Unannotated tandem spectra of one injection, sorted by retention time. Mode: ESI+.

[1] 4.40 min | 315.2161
<peaks>
121.1012|999
109.1013|946
251.2000|638
139.1115|525
149.0598|521
107.0858|480
135.1168|470
279.1945|400
233.1903|379
123.1170|355
125.0961|340
113.0964|333
205.1947|316
149.0961|234
167.1064|205
261.1848|199
189.1120|190
149.1323|179
</peaks>

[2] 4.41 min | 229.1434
<peaks>
109.1014|999
229.1429|299
173.1170|235
155.1064|145
119.0857|82
137.0959|61
111.0807|40
107.0859|16
113.0601|14
103.0393|13
</peaks>

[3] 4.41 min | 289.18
<peaks>
289.1794|999
159.0803|246
271.1691|208
217.1944|134
119.0855|118
133.1010|118
135.0805|107
107.0856|105
233.1533|91
109.1015|81
147.1165|78
159.0287|75
105.0702|70
163.0753|69
105.0338|68
107.0493|68
161.0958|66
161.1325|62
</peaks>

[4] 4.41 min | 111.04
<peaks>
106.0158|999
</peaks>

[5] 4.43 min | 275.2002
<peaks>
275.2002|999
147.1167|247
149.0960|234
133.1011|210
107.0494|209
119.0857|194
105.0701|193
107.0858|165
257.1896|136
159.1166|113
131.0854|101
173.1323|99
109.1015|99
145.1013|94
161.1323|90
163.1115|73
121.1013|70
229.1948|64
</peaks>

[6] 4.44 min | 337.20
<peaks>
337.1976|999
163.0751|243
105.0339|156
107.0858|63
157.0858|63
319.2249|61
109.1017|60
301.2159|46
121.1015|46
137.0959|44
151.1116|43
109.0652|41
165.1278|41
127.1118|39
155.1062|39
119.0859|39
147.1169|38
301.1778|37
</peaks>

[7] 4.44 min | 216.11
<peaks>
184.0932|999
175.0878|355
193.0981|115
156.0619|61
144.0621|56
156.0802|52
166.0830|46
169.0880|34
135.0567|31
165.0855|17
147.0565|15
170.1615|13
149.0534|13
</peaks>

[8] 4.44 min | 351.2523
<peaks>
277.2159|999
119.0857|938
161.1323|851
147.1167|832
259.2050|830
107.0859|768
133.1011|763
109.1013|697
105.0701|682
121.1013|679
135.1168|661
351.2535|605
151.1116|516
175.1478|511
149.1323|426
241.1945|403
231.2105|341
125.0962|324
</peaks>

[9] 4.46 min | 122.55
<peaks>
116.9664|999
100.0247|992
108.0570|442
117.9665|400
</peaks>

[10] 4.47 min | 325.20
<peaks>
193.1223|999
125.0962|884
289.1798|843
109.1015|814
107.0858|800
121.1013|780
137.0961|727
151.0751|655
135.1166|617
261.1842|607
179.1065|548
325.1982|536
151.1115|500
155.1066|487
307.1902|461
133.1012|445
119.0858|431
279.1957|421
</peaks>

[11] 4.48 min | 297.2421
<peaks>
121.1013|999
135.1168|950
109.1014|888
149.1325|813
107.0859|612
127.1119|567
261.2210|500
233.2260|476
279.2314|475
123.1169|380
111.0807|357
243.2104|322
137.1324|309
163.1114|297
119.0856|230
125.0963|214
163.1481|212
133.1011|183
</peaks>

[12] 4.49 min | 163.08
<peaks>
139.9821|999
105.0338|396
116.9664|283
145.0647|13
107.0859|11
</peaks>

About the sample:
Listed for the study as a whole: Homo sapiens, Felis catus
Mass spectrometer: qExactive
Preparation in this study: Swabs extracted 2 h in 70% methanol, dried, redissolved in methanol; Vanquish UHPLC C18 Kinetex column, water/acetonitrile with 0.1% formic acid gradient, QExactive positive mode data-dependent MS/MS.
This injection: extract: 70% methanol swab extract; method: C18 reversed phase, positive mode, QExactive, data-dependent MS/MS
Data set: Fermentation Festival Samples GNPS
